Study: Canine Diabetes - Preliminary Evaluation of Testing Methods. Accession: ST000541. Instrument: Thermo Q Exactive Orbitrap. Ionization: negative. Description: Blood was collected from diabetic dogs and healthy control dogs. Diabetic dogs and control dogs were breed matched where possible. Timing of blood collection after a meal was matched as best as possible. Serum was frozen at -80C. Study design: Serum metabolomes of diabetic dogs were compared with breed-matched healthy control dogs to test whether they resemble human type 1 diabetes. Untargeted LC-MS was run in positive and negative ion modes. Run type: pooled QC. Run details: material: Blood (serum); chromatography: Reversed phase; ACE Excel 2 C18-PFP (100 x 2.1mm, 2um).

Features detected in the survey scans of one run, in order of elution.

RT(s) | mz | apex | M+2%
36 | 124.984 | 3.9e4 | -
36 | 234.761 | 3.7e4 | -
37 | 322.898 | 2.6e5 | -
37 | 284.918 | 1.1e5 | -
37 | 223.798 | 5.6e4 | -
37 | 228.941 | 4.7e4 | -
37 | 440.885 | 3.3e4 | -
37 | 180.923 | 5.7e4 | -
37 | 291.051 | 4.0e4 | -
37 | 202.969 | 3.6e4 | -
37 | 170.871 | 1.6e5 | -
37 | 164.836 | 1.5e5 | -
37 | 402.929 | 1.4e5 | -
37 | 126.881 | 9.9e4 | -
37 | 268.942 | 9.4e4 | -
37 | 172.868 | 9.2e4 | -
37 | 328.908 | 9.1e4 | -
37 | 88.899 | 6.6e4 | -
37 | 128.878 | 6.1e4 | -
37 | 182.921 | 4.4e4 | -
37 | 224.954 | 2.3e5 | -
37 | 125.900 | 1.3e5 | -
37 | 130.973 | 1.3e5 | -
37 | 408.946 | 1.2e5 | -
37 | 292.942 | 9.4e4 | -
37 | 229.080 | 7.7e4 | -
37 | 324.913 | 7.6e4 | -
37 | 424.912 | 6.1e4 | -
37 | 257.097 | 4.4e4 | -
37 | 238.911 | 4.3e4 | -
37 | 310.932 | 4.1e4 | -
37 | 225.969 | 3.9e4 | -
37 | 192.973 | 3.8e4 | -
37 | 216.940 | 3.8e4 | -
37 | 308.915 | 3.7e4 | -
38 | 213.107 | 2.2e5 | -
38 | 123.902 | 2.0e5 | -
38 | 278.983 | 1.8e5 | -
38 | 252.979 | 1.7e5 | -
38 | 294.957 | 1.5e5 | -
38 | 122.991 | 1.1e5 | -
38 | 346.970 | 1.1e5 | -
38 | 155.029 | 1.0e5 | -
38 | 276.968 | 1.0e5 | -
38 | 330.997 | 1.0e5 | -
38 | 148.983 | 9.5e4 | -
38 | 93.995 | 8.7e4 | -
38 | 210.992 | 8.4e4 | -
38 | 344.954 | 8.0e4 | -
38 | 318.951 | 7.7e4 | -
38 | 328.981 | 7.2e4 | -
38 | 362.944 | 6.0e4 | -
38 | 281.094 | 5.5e4 | -
38 | 295.968 | 5.3e4 | -
38 | 230.997 | 5.1e4 | -
38 | 324.963 | 4.8e4 | -
38 | 204.968 | 4.6e4 | -
38 | 430.928 | 4.0e4 | -
38 | 127.897 | 3.5e4 | -
38 | 222.957 | 3.5e4 | -
38 | 208.989 | 2.7e5 | -
38 | 230.971 | 2.6e5 | -
38 | 392.972 | 2.3e5 | -
38 | 140.001 | 1.7e5 | -
38 | 414.955 | 1.5e5 | -
38 | 206.984 | 1.1e5 | -
38 | 281.999 | 9.6e4 | -
38 | 384.995 | 9.0e4 | -
38 | 397.980 | 8.9e4 | -
38 | 274.960 | 8.8e4 | -
38 | 265.120 | 8.6e4 | -
38 | 256.982 | 8.3e4 | -
38 | 301.976 | 8.3e4 | -
38 | 264.995 | 7.3e4 | -
38 | 168.997 | 6.8e4 | -
38 | 450.999 | 5.6e4 | -
38 | 257.986 | 5.4e4 | -
38 | 376.974 | 4.8e4 | -
38 | 317.134 | 4.6e4 | -
38 | 224.963 | 4.6e4 | -
38 | 426.973 | 4.5e4 | -
38 | 370.964 | 4.3e4 | -
38 | 330.971 | 4.3e4 | -
38 | 175.005 | 4.3e4 | -
38 | 410.999 | 4.3e4 | -
38 | 218.995 | 4.2e4 | -
38 | 333.108 | 4.0e4 | -
38 | 202.996 | 3.9e4 | -
38 | 137.018 | 3.6e4 | -
38 | 192.004 | 3.5e4 | -
38 | 183.096 | 3.5e4 | -
38 | 317.009 | 2.2e5 | -
38 | 310.999 | 2.1e5 | -
38 | 213.997 | 1.6e5 | -
38 | 354.991 | 1.2e5 | -
38 | 332.983 | 1.1e5 | -
38 | 387.010 | 1.1e5 | -
38 | 494.984 | 1.0e5 | -
38 | 241.009 | 9.7e4 | -
38 | 360.999 | 9.0e4 | -
38 | 326.973 | 7.2e4 | -
38 | 298.959 | 6.7e4 | -
38 | 500.994 | 6.6e4 | -
38 | 368.022 | 6.3e4 | -
38 | 171.029 | 5.0e4 | -
38 | 309.999 | 4.9e4 | -
38 | 417.006 | 4.8e4 | -
38 | 516.967 | 4.6e4 | -
38 | 510.957 | 4.5e4 | -
38 | 161.983 | 4.2e4 | -
38 | 274.973 | 4.0e4 | -
38 | 413.013 | 3.8e4 | -
38 | 348.956 | 3.6e4 | -
38 | 235.110 | 3.5e4 | -
38 | 369.022 | 1.5e5 | -
38 | 454.999 | 7.7e4 | -
38 | 419.020 | 7.2e4 | -
38 | 507.011 | 6.9e4 | -
38 | 281.984 | 6.7e4 | -
38 | 347.053 | 5.5e4 | -
38 | 420.035 | 5.4e4 | -
38 | 466.972 | 4.7e4 | -
38 | 353.990 | 4.6e4 | -
38 | 418.020 | 4.4e4 | -
38 | 471.035 | 4.3e4 | -
38 | 431.014 | 4.2e4 | -
38 | 382.982 | 4.0e4 | -
38 | 379.000 | 3.8e4 | -
38 | 333.998 | 3.7e4 | -
38 | 295.039 | 3.5e4 | -
38 | 350.972 | 3.5e4 | -
38 | 207.005 | 3.5e4 | -
38 | 197.022 | 3.3e4 | -
39 | 300.974 | 1.8e5 | -
39 | 334.998 | 1.3e5 | -
39 | 318.024 | 1.2e5 | -
39 | 258.998 | 1.0e5 | -
39 | 699.102 | 7.8e4 | -
39 | 489.025 | 5.8e4 | -
39 | 363.026 | 5.7e4 | -
39 | 402.986 | 5.1e4 | -
39 | 467.054 | 4.8e4 | -
39 | 434.995 | 4.5e4 | -
39 | 435.024 | 4.0e4 | -
39 | 650.100 | 3.5e4 | -
39 | 540.978 | 3.4e4 | -
39 | 163.998 | 2.1e5 | -
39 | 439.024 | 1.6e5 | -
39 | 526.078 | 8.4e4 | -
39 | 820.110 | 7.3e4 | -
39 | 316.008 | 7.1e4 | -
39 | 116.934 | 6.6e4 | -
39 | 542.051 | 6.5e4 | -
39 | 443.046 | 6.3e4 | -
39 | 351.987 | 5.8e4 | -
39 | 420.976 | 5.8e4 | -
39 | 610.040 | 4.9e4 | -
39 | 432.980 | 4.4e4 | -
39 | 726.115 | 4.4e4 | -
39 | 714.069 | 4.1e4 | -
39 | 506.009 | 3.9e4 | -
39 | 558.025 | 3.6e4 | -
39 | 478.011 | 3.6e4 | -
39 | 451.081 | 3.6e4 | -
39 | 535.041 | 3.4e4 | -
39 | 284.000 | 2.2e5 | -
39 | 371.036 | 1.9e5 | -
39 | 508.027 | 1.8e5 | -
39 | 491.042 | 1.5e5 | -
39 | 612.054 | 1.4e5 | -
39 | 114.936 | 1.3e5 | -
39 | 113.989 | 1.3e5 | -
39 | 543.055 | 1.2e5 | -
39 | 595.070 | 1.2e5 | -
39 | 472.990 | 1.1e5 | -
39 | 406.076 | 9.0e4 | -
39 | 370.038 | 8.7e4 | -
39 | 559.029 | 8.2e4 | -
39 | 437.010 | 7.9e4 | -
39 | 227.054 | 7.5e4 | -
39 | 140.018 | 6.8e4 | -
39 | 924.138 | 6.6e4 | -
39 | 490.037 | 6.5e4 | -
39 | 821.111 | 6.3e4 | -
39 | 663.058 | 6.0e4 | -
39 | 708.092 | 5.6e4 | -
39 | 785.072 | 5.5e4 | -
39 | 645.003 | 5.4e4 | -
39 | 680.043 | 5.1e4 | -
39 | 630.108 | 5.0e4 | -
39 | 368.962 | 4.9e4 | -
39 | 628.028 | 4.6e4 | -
39 | 783.060 | 4.0e4 | -
39 | 768.595 | 3.7e4 | -
39 | 519.068 | 3.3e4 | -
39 | 423.052 | 1.8e5 | -
39 | 527.084 | 1.5e5 | -
39 | 700.109 | 1.4e5 | -
39 | 717.081 | 1.2e5 | -
39 | 577.016 | 1.2e5 | -
